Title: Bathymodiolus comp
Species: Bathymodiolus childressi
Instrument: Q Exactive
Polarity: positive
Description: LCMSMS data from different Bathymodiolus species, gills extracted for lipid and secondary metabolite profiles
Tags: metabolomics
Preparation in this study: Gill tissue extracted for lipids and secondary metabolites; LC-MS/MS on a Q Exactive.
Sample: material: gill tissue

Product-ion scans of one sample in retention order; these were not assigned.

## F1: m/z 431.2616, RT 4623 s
431.262 -> I=100
158.964 -> I=35
90.977 -> I=33
226.951 -> I=13
80.948 -> I=3
98.985 -> I=2

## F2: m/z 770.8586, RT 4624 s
482.754 -> I=100
496.770 -> I=72
226.952 -> I=71
468.739 -> I=37
90.977 -> I=20
158.964 -> I=20
516.759 -> I=14
572.821 -> I=14
307.135 -> I=14
184.074 -> I=13

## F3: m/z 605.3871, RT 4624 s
605.387 -> I=100
216.923 -> I=12
80.948 -> I=6
90.977 -> I=5
226.951 -> I=4
158.965 -> I=4
206.894 -> I=2
128.953 -> I=2
328.797 -> I=1
264.929 -> I=1

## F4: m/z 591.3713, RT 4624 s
591.371 -> I=100
90.977 -> I=15
226.950 -> I=9
158.964 -> I=8
216.922 -> I=5
80.948 -> I=5
545.362 -> I=4
82.945 -> I=2
455.238 -> I=1
266.959 -> I=1

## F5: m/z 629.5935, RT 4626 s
268.263 -> I=100
240.232 -> I=79
90.977 -> I=40
226.952 -> I=30
329.315 -> I=26
301.285 -> I=24
158.964 -> I=22
216.923 -> I=21
80.949 -> I=18
301.142 -> I=15

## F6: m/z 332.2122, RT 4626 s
332.212 -> I=100
270.270 -> I=27
269.267 -> I=8
98.985 -> I=4
268.264 -> I=3
271.272 -> I=3
322.902 -> I=2
80.948 -> I=1
131.988 -> I=1
321.905 -> I=1

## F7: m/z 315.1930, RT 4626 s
254.212 -> I=100
254.248 -> I=47
269.267 -> I=37
163.005 -> I=9
270.243 -> I=8
255.215 -> I=8
102.948 -> I=7
62.982 -> I=7
240.232 -> I=6
144.996 -> I=6

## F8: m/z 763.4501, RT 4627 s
198.974 -> I=100
763.443 -> I=26
226.952 -> I=18
90.977 -> I=11
158.964 -> I=9
218.920 -> I=9
216.985 -> I=8
435.189 -> I=7
509.224 -> I=6
487.242 -> I=6

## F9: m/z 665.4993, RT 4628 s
148.013 -> I=100
558.486 -> I=82
540.475 -> I=60
130.003 -> I=22
90.977 -> I=16
226.951 -> I=16
559.489 -> I=13
198.957 -> I=12
548.677 -> I=11
158.964 -> I=10

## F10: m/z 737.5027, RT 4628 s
737.503 -> I=100
90.977 -> I=16
226.952 -> I=10
158.964 -> I=7
80.948 -> I=6
216.923 -> I=6
198.975 -> I=4
82.945 -> I=1
198.958 -> I=1
164.008 -> I=1

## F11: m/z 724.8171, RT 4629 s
468.739 -> I=100
482.754 -> I=84
454.722 -> I=50
90.977 -> I=41
576.710 -> I=33
226.951 -> I=27
504.777 -> I=27
562.694 -> I=27
158.964 -> I=24
590.721 -> I=22

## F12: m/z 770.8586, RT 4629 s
482.754 -> I=100
226.952 -> I=81
496.770 -> I=72
468.739 -> I=36
90.977 -> I=26
158.964 -> I=25
572.824 -> I=17
184.073 -> I=15
307.135 -> I=15
216.923 -> I=14

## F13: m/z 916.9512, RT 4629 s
226.952 -> I=100
395.887 -> I=98
409.901 -> I=85
90.977 -> I=83
381.871 -> I=62
158.964 -> I=47
337.845 -> I=36
216.923 -> I=30
351.862 -> I=24
319.835 -> I=20

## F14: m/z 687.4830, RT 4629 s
687.481 -> I=100
90.977 -> I=22
169.995 -> I=17
158.964 -> I=14
218.919 -> I=11
226.951 -> I=11
216.923 -> I=10
80.949 -> I=7
82.946 -> I=6
151.986 -> I=2

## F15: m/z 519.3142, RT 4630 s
519.312 -> I=100
299.061 -> I=16
167.055 -> I=6
198.957 -> I=6
90.977 -> I=6
500.485 -> I=5
383.184 -> I=5
91.058 -> I=5
344.976 -> I=4
62.982 -> I=4

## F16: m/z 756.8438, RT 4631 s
90.977 -> I=100
226.951 -> I=68
688.485 -> I=65
158.964 -> I=54
184.074 -> I=45
216.923 -> I=45
80.948 -> I=33
218.920 -> I=11
198.974 -> I=11
427.212 -> I=9

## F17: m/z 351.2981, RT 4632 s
290.245 -> I=100
351.298 -> I=14
274.979 -> I=11
291.249 -> I=9
139.015 -> I=7
272.983 -> I=6
336.274 -> I=5
292.261 -> I=5

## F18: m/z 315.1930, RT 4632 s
254.212 -> I=100
254.248 -> I=56
269.267 -> I=36
270.243 -> I=9
255.214 -> I=8
163.006 -> I=7
102.949 -> I=7
144.995 -> I=6
240.232 -> I=6
255.157 -> I=6

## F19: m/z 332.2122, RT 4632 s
332.212 -> I=100
270.270 -> I=27
269.267 -> I=9
271.273 -> I=3
268.263 -> I=3
98.985 -> I=3
322.902 -> I=2
103.956 -> I=1
272.221 -> I=1
80.948 -> I=1

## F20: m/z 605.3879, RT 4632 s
605.388 -> I=100
216.923 -> I=11
90.977 -> I=7
226.951 -> I=5
80.948 -> I=5
158.963 -> I=4
206.894 -> I=2
128.953 -> I=1
198.958 -> I=1
405.870 -> I=1

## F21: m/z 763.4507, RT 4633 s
198.974 -> I=100
763.446 -> I=23
226.952 -> I=18
90.977 -> I=11
216.985 -> I=9
218.920 -> I=9
435.189 -> I=8
158.964 -> I=7
487.244 -> I=6
199.978 -> I=5

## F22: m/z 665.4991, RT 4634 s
148.013 -> I=100
558.486 -> I=75
540.475 -> I=60
90.977 -> I=20
130.003 -> I=19
226.952 -> I=16
548.676 -> I=15
559.488 -> I=15
198.957 -> I=14
158.964 -> I=12

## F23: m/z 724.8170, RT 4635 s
468.738 -> I=100
482.753 -> I=96
454.722 -> I=49
90.977 -> I=48
576.708 -> I=36
562.695 -> I=33
226.951 -> I=33
504.778 -> I=29
556.717 -> I=26
590.724 -> I=25

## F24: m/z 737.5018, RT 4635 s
737.503 -> I=100
90.977 -> I=16
226.951 -> I=11
158.964 -> I=8
80.948 -> I=7
216.924 -> I=6
198.975 -> I=5
198.957 -> I=2
574.713 -> I=2
57.071 -> I=1

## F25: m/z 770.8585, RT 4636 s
482.754 -> I=100
226.952 -> I=77
496.770 -> I=76
468.738 -> I=39
158.964 -> I=23
90.977 -> I=23
572.821 -> I=18
307.135 -> I=15
184.073 -> I=14
216.922 -> I=12

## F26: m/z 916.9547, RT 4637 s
395.886 -> I=100
226.951 -> I=81
90.977 -> I=73
409.902 -> I=65
381.870 -> I=48
158.964 -> I=44
216.923 -> I=37
337.844 -> I=27
498.836 -> I=25
470.802 -> I=22

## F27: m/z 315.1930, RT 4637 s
254.212 -> I=100
254.248 -> I=49
269.267 -> I=34
255.215 -> I=8
62.982 -> I=7
163.006 -> I=7
144.995 -> I=6
270.243 -> I=6
84.081 -> I=6
240.232 -> I=5

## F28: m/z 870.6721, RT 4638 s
870.684 -> I=100
90.977 -> I=91
226.952 -> I=80
158.964 -> I=45
216.923 -> I=36
80.948 -> I=35
495.888 -> I=26
493.895 -> I=25
198.973 -> I=15
146.982 -> I=13

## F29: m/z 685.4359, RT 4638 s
685.436 -> I=100
226.951 -> I=30
216.923 -> I=27
90.977 -> I=25
218.920 -> I=21
158.964 -> I=20
80.948 -> I=12
82.945 -> I=4
208.891 -> I=2
227.954 -> I=2

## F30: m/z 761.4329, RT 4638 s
198.974 -> I=100
226.951 -> I=31
761.432 -> I=24
216.923 -> I=23
90.977 -> I=14
158.964 -> I=11
216.985 -> I=9
80.948 -> I=5
487.242 -> I=5
509.226 -> I=5

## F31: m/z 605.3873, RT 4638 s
605.387 -> I=100
216.923 -> I=13
90.977 -> I=7
80.948 -> I=6
226.951 -> I=6
158.964 -> I=4
206.894 -> I=3
128.954 -> I=1
82.945 -> I=1
264.852 -> I=1

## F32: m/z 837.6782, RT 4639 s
837.680 -> I=100
226.951 -> I=32
90.977 -> I=21
158.964 -> I=13
66.882 -> I=12
216.923 -> I=10
80.948 -> I=7
146.983 -> I=3
218.919 -> I=2
82.945 -> I=2

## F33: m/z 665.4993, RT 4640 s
148.013 -> I=100
558.486 -> I=77
540.475 -> I=55
130.003 -> I=20
90.977 -> I=19
226.951 -> I=16
198.957 -> I=15
548.675 -> I=13
559.488 -> I=13
158.964 -> I=13

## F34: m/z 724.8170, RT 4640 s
482.754 -> I=100
468.738 -> I=94
454.723 -> I=51
90.977 -> I=40
576.706 -> I=30
504.779 -> I=28
590.724 -> I=27
562.694 -> I=26
226.952 -> I=23
544.789 -> I=20

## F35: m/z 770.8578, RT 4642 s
482.754 -> I=100
226.952 -> I=80
496.770 -> I=71
468.738 -> I=45
158.964 -> I=28
90.977 -> I=26
307.135 -> I=17
572.822 -> I=16
184.073 -> I=14
498.749 -> I=13

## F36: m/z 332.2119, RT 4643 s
332.212 -> I=100
270.270 -> I=32
269.267 -> I=9
268.263 -> I=4
98.985 -> I=4
271.273 -> I=3

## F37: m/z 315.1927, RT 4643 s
254.212 -> I=100
254.249 -> I=47
269.267 -> I=40
270.243 -> I=8
102.949 -> I=8
163.005 -> I=8
144.995 -> I=7
62.982 -> I=6
255.216 -> I=6
268.264 -> I=6

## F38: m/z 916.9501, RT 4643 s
395.886 -> I=100
409.902 -> I=77
226.951 -> I=74
90.977 -> I=72
158.964 -> I=52
381.869 -> I=49
216.923 -> I=26
337.845 -> I=23
80.948 -> I=20
456.789 -> I=18

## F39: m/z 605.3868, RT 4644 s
605.387 -> I=100
216.923 -> I=10
90.977 -> I=8
80.948 -> I=7
226.952 -> I=5
158.964 -> I=5
206.894 -> I=2
128.954 -> I=2
198.957 -> I=1
82.945 -> I=1

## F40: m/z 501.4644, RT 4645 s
90.977 -> I=100
158.964 -> I=56
59.050 -> I=38
82.946 -> I=34
80.948 -> I=34
401.215 -> I=27
398.749 -> I=23
226.952 -> I=21
384.769 -> I=10
336.801 -> I=8

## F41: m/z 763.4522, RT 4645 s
198.974 -> I=100
763.444 -> I=21
226.952 -> I=15
90.977 -> I=10
218.920 -> I=8
216.985 -> I=8
158.964 -> I=7
435.188 -> I=7
487.245 -> I=7
509.226 -> I=6

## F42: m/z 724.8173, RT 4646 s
468.738 -> I=100
482.754 -> I=81
454.722 -> I=52
90.977 -> I=34
576.704 -> I=34
504.777 -> I=24
226.951 -> I=24
590.726 -> I=24
519.764 -> I=23
556.718 -> I=22

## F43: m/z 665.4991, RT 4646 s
148.013 -> I=100
558.486 -> I=85
540.476 -> I=60
130.003 -> I=22
198.957 -> I=17
90.977 -> I=17
226.952 -> I=15
559.488 -> I=14
548.676 -> I=13
158.964 -> I=12

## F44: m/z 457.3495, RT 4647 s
457.350 -> I=100
129.052 -> I=14
90.977 -> I=6
294.957 -> I=5
80.948 -> I=3
275.939 -> I=3
220.884 -> I=2
250.894 -> I=2
59.050 -> I=2
264.910 -> I=2

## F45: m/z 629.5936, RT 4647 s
268.263 -> I=100
240.232 -> I=89
90.977 -> I=40
301.285 -> I=35
226.952 -> I=26
329.316 -> I=26
158.964 -> I=20
216.922 -> I=19
301.141 -> I=17
80.948 -> I=17

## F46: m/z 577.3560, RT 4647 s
577.355 -> I=100
90.977 -> I=28
158.964 -> I=21
226.951 -> I=7
80.948 -> I=5
198.956 -> I=4
216.921 -> I=4
487.321 -> I=3
188.927 -> I=3
505.330 -> I=3

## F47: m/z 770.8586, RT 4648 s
482.754 -> I=100
496.770 -> I=75
226.952 -> I=72
468.738 -> I=38
90.977 -> I=23
158.964 -> I=21
184.074 -> I=15
572.821 -> I=15
216.923 -> I=14
516.760 -> I=13

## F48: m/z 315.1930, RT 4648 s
254.212 -> I=100
254.248 -> I=56
269.267 -> I=37
270.243 -> I=9
163.006 -> I=9
102.949 -> I=7
240.232 -> I=7
62.982 -> I=7
255.216 -> I=7
84.081 -> I=5

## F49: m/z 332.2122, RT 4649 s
332.212 -> I=100
270.270 -> I=30
269.267 -> I=9
268.263 -> I=3
98.984 -> I=3
271.273 -> I=3
322.902 -> I=2
80.948 -> I=1
131.987 -> I=1

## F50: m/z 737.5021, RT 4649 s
737.502 -> I=100
90.977 -> I=16
226.951 -> I=11
158.964 -> I=9
216.923 -> I=6
198.975 -> I=5
80.948 -> I=4
218.921 -> I=2
198.957 -> I=1
62.982 -> I=1

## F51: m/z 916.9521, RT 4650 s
395.886 -> I=100
409.901 -> I=72
226.951 -> I=69
90.977 -> I=63
381.870 -> I=42
158.964 -> I=39
216.922 -> I=24
454.809 -> I=22
80.948 -> I=18
319.834 -> I=18

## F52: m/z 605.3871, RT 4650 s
605.387 -> I=100
216.923 -> I=10
90.977 -> I=6
80.948 -> I=5
226.952 -> I=4
158.964 -> I=4
206.894 -> I=2
128.954 -> I=1
62.982 -> I=1
421.400 -> I=1

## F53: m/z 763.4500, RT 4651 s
198.974 -> I=100
763.445 -> I=22
226.952 -> I=16
90.977 -> I=10
216.985 -> I=8
158.964 -> I=8
435.190 -> I=7
218.920 -> I=7
487.245 -> I=7
299.195 -> I=6

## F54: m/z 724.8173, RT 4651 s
468.738 -> I=100
482.753 -> I=89
454.722 -> I=49
90.977 -> I=43
504.780 -> I=34
562.691 -> I=32
576.709 -> I=30
590.725 -> I=25
556.717 -> I=22
226.951 -> I=22

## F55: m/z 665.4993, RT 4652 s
148.013 -> I=100
558.485 -> I=86
540.475 -> I=65
130.003 -> I=23
90.977 -> I=19
198.957 -> I=18
226.951 -> I=18
548.676 -> I=14
559.491 -> I=14
541.478 -> I=12

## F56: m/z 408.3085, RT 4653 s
81.019 -> I=100
250.178 -> I=70
294.957 -> I=56
90.977 -> I=55
336.803 -> I=54
220.884 -> I=52
308.808 -> I=49
326.818 -> I=44
264.910 -> I=44
94.027 -> I=35

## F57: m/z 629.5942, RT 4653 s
268.263 -> I=100
240.232 -> I=85
90.977 -> I=51
226.951 -> I=30
301.285 -> I=26
329.317 -> I=21
158.964 -> I=19
80.948 -> I=18
301.141 -> I=17
216.922 -> I=17

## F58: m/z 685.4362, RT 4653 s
685.435 -> I=100
226.951 -> I=35
90.977 -> I=28
216.922 -> I=27
218.920 -> I=24
158.964 -> I=16
80.948 -> I=13
82.946 -> I=5
208.891 -> I=3
62.982 -> I=2

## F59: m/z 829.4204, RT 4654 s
198.974 -> I=100
226.951 -> I=68
761.433 -> I=59
216.923 -> I=46
90.977 -> I=31
158.964 -> I=20
762.430 -> I=12
80.948 -> I=10
352.899 -> I=8
509.225 -> I=7

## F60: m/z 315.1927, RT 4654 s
254.212 -> I=100
254.248 -> I=55
269.267 -> I=37
270.243 -> I=8
163.006 -> I=7
255.215 -> I=7
84.081 -> I=6
62.982 -> I=6
102.948 -> I=5
255.251 -> I=5

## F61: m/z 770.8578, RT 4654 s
482.754 -> I=100
496.770 -> I=78
226.952 -> I=76
468.738 -> I=34
90.977 -> I=27
158.964 -> I=20
307.134 -> I=16
184.073 -> I=15
572.822 -> I=14
498.749 -> I=14

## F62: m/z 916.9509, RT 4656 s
395.886 -> I=100
226.952 -> I=80
409.902 -> I=70
90.977 -> I=63
381.871 -> I=47
158.964 -> I=46
216.922 -> I=33
454.806 -> I=23
80.948 -> I=23
351.859 -> I=21

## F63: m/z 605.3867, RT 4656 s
605.387 -> I=100
216.922 -> I=11
90.977 -> I=7
80.948 -> I=5
226.951 -> I=4
158.964 -> I=3
206.894 -> I=2
82.945 -> I=1
405.309 -> I=1
218.921 -> I=1

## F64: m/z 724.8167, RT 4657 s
482.753 -> I=100
468.738 -> I=100
454.723 -> I=53
90.977 -> I=44
504.779 -> I=34
576.707 -> I=32
226.951 -> I=30
158.964 -> I=30
562.689 -> I=25
590.724 -> I=23

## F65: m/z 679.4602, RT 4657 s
679.460 -> I=100
576.708 -> I=13
562.692 -> I=10
528.687 -> I=8
90.977 -> I=7
226.952 -> I=5
548.673 -> I=4
560.715 -> I=4
158.964 -> I=3
563.688 -> I=3

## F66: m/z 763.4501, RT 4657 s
198.974 -> I=100
763.444 -> I=22
226.952 -> I=16
90.977 -> I=11
216.985 -> I=9
218.920 -> I=8
158.964 -> I=7
487.244 -> I=6
435.185 -> I=6
299.196 -> I=6

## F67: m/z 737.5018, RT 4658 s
737.502 -> I=100
90.977 -> I=15
226.951 -> I=11
80.948 -> I=7
158.964 -> I=6
198.975 -> I=6
216.924 -> I=4
198.958 -> I=2
95.086 -> I=1
494.740 -> I=1

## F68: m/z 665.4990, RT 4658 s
148.013 -> I=100
558.485 -> I=82
540.476 -> I=70
130.003 -> I=23
90.977 -> I=19
226.952 -> I=17
198.956 -> I=16
548.676 -> I=13
158.964 -> I=12
559.486 -> I=11

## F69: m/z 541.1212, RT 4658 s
541.121 -> I=100
90.977 -> I=21
158.964 -> I=10
80.948 -> I=9
82.945 -> I=8
216.923 -> I=7
226.952 -> I=5
59.050 -> I=5
200.953 -> I=5
218.920 -> I=4

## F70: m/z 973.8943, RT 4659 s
226.951 -> I=100
90.977 -> I=86
158.964 -> I=57
216.923 -> I=42
630.781 -> I=37
544.772 -> I=26
631.280 -> I=22
630.281 -> I=22
545.263 -> I=21
629.778 -> I=20

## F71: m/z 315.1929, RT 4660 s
254.212 -> I=100
254.248 -> I=57
269.267 -> I=41
255.214 -> I=8
163.005 -> I=8
102.949 -> I=7
270.243 -> I=7
62.982 -> I=7
84.081 -> I=6
144.995 -> I=6

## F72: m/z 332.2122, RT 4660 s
332.212 -> I=100
270.270 -> I=28
269.267 -> I=8
98.985 -> I=4
271.273 -> I=3
268.263 -> I=3
322.902 -> I=2
66.911 -> I=1
321.908 -> I=1

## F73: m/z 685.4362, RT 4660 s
685.436 -> I=100
226.951 -> I=30
90.977 -> I=28
216.923 -> I=27
218.920 -> I=21
158.964 -> I=17
80.948 -> I=13
82.945 -> I=5
208.891 -> I=3
62.982 -> I=2

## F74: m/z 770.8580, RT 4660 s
482.754 -> I=100
226.952 -> I=84
496.770 -> I=77
468.739 -> I=40
158.964 -> I=26
90.977 -> I=24
572.822 -> I=16
307.135 -> I=15
216.923 -> I=13
516.759 -> I=13

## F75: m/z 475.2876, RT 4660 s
475.281 -> I=100
429.282 -> I=7
339.157 -> I=6
107.049 -> I=3
322.952 -> I=3
90.977 -> I=3
62.982 -> I=2
80.948 -> I=2
77.969 -> I=1
149.060 -> I=1

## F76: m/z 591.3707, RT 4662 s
591.371 -> I=100
90.977 -> I=16
226.952 -> I=7
158.964 -> I=6
216.923 -> I=6
80.949 -> I=6
545.360 -> I=4
82.945 -> I=1
92.954 -> I=1
409.292 -> I=1

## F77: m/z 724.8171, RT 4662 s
468.739 -> I=100
482.753 -> I=88
454.722 -> I=48
90.977 -> I=44
576.708 -> I=35
504.781 -> I=33
562.692 -> I=28
590.722 -> I=23
158.964 -> I=22
226.951 -> I=22

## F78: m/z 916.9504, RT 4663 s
395.886 -> I=100
409.901 -> I=83
90.977 -> I=73
226.951 -> I=72
381.870 -> I=55
158.964 -> I=46
216.923 -> I=27
454.808 -> I=25
440.792 -> I=25
337.845 -> I=24

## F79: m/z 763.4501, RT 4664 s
198.974 -> I=100
763.446 -> I=25
226.952 -> I=19
90.977 -> I=11
216.985 -> I=10
218.920 -> I=10
487.244 -> I=7
158.964 -> I=7
435.187 -> I=6
509.224 -> I=6

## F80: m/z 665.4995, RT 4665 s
148.013 -> I=100
558.485 -> I=86
540.475 -> I=66
130.003 -> I=23
90.977 -> I=20
226.951 -> I=17
548.676 -> I=15
198.957 -> I=15
158.964 -> I=14
559.487 -> I=13

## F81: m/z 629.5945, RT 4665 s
268.263 -> I=100
240.232 -> I=87
90.977 -> I=43
226.952 -> I=31
158.964 -> I=26
301.284 -> I=26
301.141 -> I=24
329.315 -> I=24
216.923 -> I=20
80.948 -> I=17

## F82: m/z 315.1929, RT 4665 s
254.212 -> I=100
254.248 -> I=52
269.267 -> I=42
270.243 -> I=12
255.216 -> I=10
163.006 -> I=9
102.949 -> I=6
144.995 -> I=6
270.271 -> I=5
255.157 -> I=5

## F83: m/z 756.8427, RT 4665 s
90.977 -> I=100
226.952 -> I=81
158.964 -> I=58
688.485 -> I=50
216.923 -> I=38
80.948 -> I=36
184.074 -> I=24
198.974 -> I=9
689.485 -> I=8
427.210 -> I=8

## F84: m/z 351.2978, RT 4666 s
290.245 -> I=100
351.298 -> I=13
274.979 -> I=10
139.016 -> I=7
291.248 -> I=7
336.274 -> I=4
272.981 -> I=4
292.261 -> I=3

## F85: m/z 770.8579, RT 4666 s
482.754 -> I=100
496.770 -> I=76
226.952 -> I=66
468.738 -> I=39
90.977 -> I=22
158.964 -> I=20
572.821 -> I=16
216.922 -> I=13
307.136 -> I=13
498.750 -> I=12

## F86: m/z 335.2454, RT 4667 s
274.193 -> I=100
238.216 -> I=59
303.141 -> I=32
219.875 -> I=28
62.983 -> I=25
308.808 -> I=18
80.948 -> I=18
90.977 -> I=16
253.880 -> I=11
309.814 -> I=10

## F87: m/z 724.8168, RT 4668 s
468.739 -> I=100
482.754 -> I=91
454.723 -> I=50
90.977 -> I=42
576.708 -> I=38
504.778 -> I=28
562.692 -> I=26
590.723 -> I=25
226.951 -> I=23
158.964 -> I=22

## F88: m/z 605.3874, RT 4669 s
605.387 -> I=100
216.922 -> I=12
90.977 -> I=5
80.948 -> I=5
226.952 -> I=4
158.964 -> I=4
206.894 -> I=3
405.873 -> I=1
423.886 -> I=1
264.926 -> I=1

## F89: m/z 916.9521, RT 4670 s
395.886 -> I=100
226.951 -> I=72
90.977 -> I=65
409.902 -> I=63
381.871 -> I=50
158.964 -> I=32
216.922 -> I=32
454.808 -> I=22
337.845 -> I=22
512.852 -> I=19

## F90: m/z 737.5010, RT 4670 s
737.503 -> I=100
90.977 -> I=16
226.951 -> I=11
158.964 -> I=8
198.975 -> I=5
80.948 -> I=5
216.923 -> I=5
198.958 -> I=1
62.983 -> I=1
575.713 -> I=1

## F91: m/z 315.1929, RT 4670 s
254.212 -> I=100
254.248 -> I=55
269.267 -> I=35
270.243 -> I=9
62.983 -> I=8
255.215 -> I=7
102.949 -> I=6
270.271 -> I=6
163.006 -> I=6
240.232 -> I=6

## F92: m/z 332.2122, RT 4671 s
332.212 -> I=100
270.270 -> I=33
269.267 -> I=9
268.264 -> I=4
98.985 -> I=3
271.273 -> I=3
322.903 -> I=2

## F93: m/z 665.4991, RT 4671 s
148.013 -> I=100
558.486 -> I=87
540.475 -> I=64
130.003 -> I=23
198.957 -> I=16
226.951 -> I=16
90.977 -> I=16
158.964 -> I=13
548.678 -> I=12
559.488 -> I=11

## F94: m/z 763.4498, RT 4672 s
198.974 -> I=100
763.445 -> I=23
226.951 -> I=19
90.977 -> I=13
158.964 -> I=9
216.985 -> I=9
218.920 -> I=8
435.188 -> I=6
487.244 -> I=5
509.225 -> I=5

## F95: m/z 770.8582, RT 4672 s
482.754 -> I=100
226.952 -> I=85
496.770 -> I=76
468.739 -> I=39
90.977 -> I=29
158.964 -> I=24
572.825 -> I=19
216.923 -> I=16
516.758 -> I=15
307.134 -> I=13

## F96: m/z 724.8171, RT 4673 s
468.738 -> I=100
482.754 -> I=93
454.723 -> I=52
90.977 -> I=37
576.706 -> I=37
562.693 -> I=34
226.951 -> I=30
504.779 -> I=29
556.717 -> I=20
519.763 -> I=19

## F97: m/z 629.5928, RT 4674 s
268.263 -> I=100
240.232 -> I=82
90.977 -> I=40
301.284 -> I=34
329.316 -> I=28
226.952 -> I=25
158.964 -> I=19
301.142 -> I=17
80.948 -> I=17
269.267 -> I=10

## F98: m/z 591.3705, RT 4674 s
591.372 -> I=100
90.977 -> I=16
158.964 -> I=8
226.951 -> I=8
216.923 -> I=7
80.948 -> I=5
545.361 -> I=4
82.945 -> I=2
294.958 -> I=1
405.873 -> I=1

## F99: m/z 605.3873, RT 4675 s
605.388 -> I=100
216.923 -> I=10
80.948 -> I=7
90.977 -> I=7
158.964 -> I=5
226.952 -> I=4
206.894 -> I=3
128.953 -> I=1
82.945 -> I=1
114.132 -> I=1

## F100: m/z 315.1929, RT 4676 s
254.212 -> I=100
254.248 -> I=56
269.267 -> I=40
270.243 -> I=8
255.215 -> I=8
62.983 -> I=7
102.949 -> I=6
163.005 -> I=6
270.270 -> I=5
255.251 -> I=5

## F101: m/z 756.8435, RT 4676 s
90.977 -> I=100
226.951 -> I=93
688.485 -> I=69
158.964 -> I=67
216.923 -> I=46
184.074 -> I=40
80.948 -> I=34
198.974 -> I=11
218.920 -> I=10
689.487 -> I=9

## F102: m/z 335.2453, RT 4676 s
274.193 -> I=100
238.217 -> I=76
303.141 -> I=38
62.982 -> I=27
219.875 -> I=23
90.977 -> I=19
80.948 -> I=19
308.807 -> I=17
250.893 -> I=12
236.877 -> I=12

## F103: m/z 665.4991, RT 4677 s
148.013 -> I=100
558.485 -> I=69
540.475 -> I=55
90.977 -> I=24
130.003 -> I=23
226.951 -> I=18
198.957 -> I=14
548.677 -> I=13
559.488 -> I=11
158.964 -> I=11

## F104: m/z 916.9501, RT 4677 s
395.886 -> I=100
409.902 -> I=70
226.951 -> I=68
90.977 -> I=58
158.964 -> I=47
381.870 -> I=47
454.808 -> I=26
216.922 -> I=24
337.844 -> I=21
456.788 -> I=19

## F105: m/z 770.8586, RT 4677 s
482.754 -> I=100
496.771 -> I=79
226.952 -> I=75
468.738 -> I=43
90.977 -> I=30
158.964 -> I=26
307.134 -> I=17
572.821 -> I=17
216.923 -> I=15
516.758 -> I=14

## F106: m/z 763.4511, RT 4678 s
198.974 -> I=100
763.447 -> I=24
226.951 -> I=16
90.977 -> I=9
218.919 -> I=9
216.984 -> I=9
158.964 -> I=7
435.188 -> I=6
487.244 -> I=6
509.226 -> I=5

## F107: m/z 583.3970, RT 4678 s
583.398 -> I=100
90.977 -> I=40
515.262 -> I=26
226.952 -> I=24
158.964 -> I=20
80.949 -> I=17
107.967 -> I=6
243.942 -> I=5
216.922 -> I=4
62.982 -> I=4

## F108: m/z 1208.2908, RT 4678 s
1208.291 -> I=100
226.952 -> I=20
90.977 -> I=20
158.964 -> I=16
216.924 -> I=6
218.921 -> I=2
198.974 -> I=2
480.192 -> I=1
785.528 -> I=1
760.756 -> I=1

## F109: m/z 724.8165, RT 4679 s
468.739 -> I=100
482.754 -> I=94
454.722 -> I=70
576.709 -> I=40
90.977 -> I=38
562.691 -> I=35
504.780 -> I=29
226.951 -> I=27
556.717 -> I=25
590.722 -> I=24

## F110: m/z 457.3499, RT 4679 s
457.350 -> I=100
129.052 -> I=10
294.956 -> I=6
90.977 -> I=4
275.939 -> I=4
59.050 -> I=3
308.974 -> I=2
264.910 -> I=2
247.909 -> I=2
308.939 -> I=2

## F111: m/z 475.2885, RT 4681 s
475.281 -> I=100
429.282 -> I=8
339.157 -> I=6
90.977 -> I=4
107.049 -> I=3
322.952 -> I=2
80.949 -> I=2
443.295 -> I=1
62.983 -> I=1
430.287 -> I=1

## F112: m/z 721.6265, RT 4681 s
90.977 -> I=100
148.014 -> I=48
226.952 -> I=47
721.622 -> I=40
80.948 -> I=33
158.964 -> I=32
216.923 -> I=32
596.537 -> I=32
614.547 -> I=31
198.957 -> I=17

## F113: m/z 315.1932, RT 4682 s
254.212 -> I=100
254.248 -> I=53
269.267 -> I=43
270.243 -> I=9
102.949 -> I=8
255.216 -> I=7
240.232 -> I=7
62.982 -> I=7
84.081 -> I=6
144.995 -> I=6

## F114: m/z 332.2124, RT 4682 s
332.213 -> I=100
270.270 -> I=28
269.267 -> I=8
268.264 -> I=3
98.985 -> I=3
271.273 -> I=3
322.903 -> I=2
66.967 -> I=1

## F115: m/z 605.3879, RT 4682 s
605.388 -> I=100
216.923 -> I=12
90.977 -> I=7
80.948 -> I=6
226.952 -> I=3
158.964 -> I=3
206.894 -> I=2
128.953 -> I=1
395.894 -> I=1
545.368 -> I=1

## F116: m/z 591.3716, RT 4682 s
591.373 -> I=100
90.977 -> I=15
158.965 -> I=8
226.952 -> I=8
80.949 -> I=7
216.923 -> I=5
545.363 -> I=4
82.945 -> I=2
218.919 -> I=1
62.982 -> I=1

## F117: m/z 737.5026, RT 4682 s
737.504 -> I=100
90.977 -> I=15
226.952 -> I=10
158.964 -> I=8
216.924 -> I=6
80.949 -> I=5
198.975 -> I=5
218.921 -> I=2
62.983 -> I=1
198.958 -> I=1

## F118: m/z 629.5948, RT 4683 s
268.264 -> I=100
240.232 -> I=91
90.977 -> I=48
301.285 -> I=29
226.951 -> I=28
329.315 -> I=27
158.964 -> I=23
80.948 -> I=20
216.923 -> I=18
301.141 -> I=16
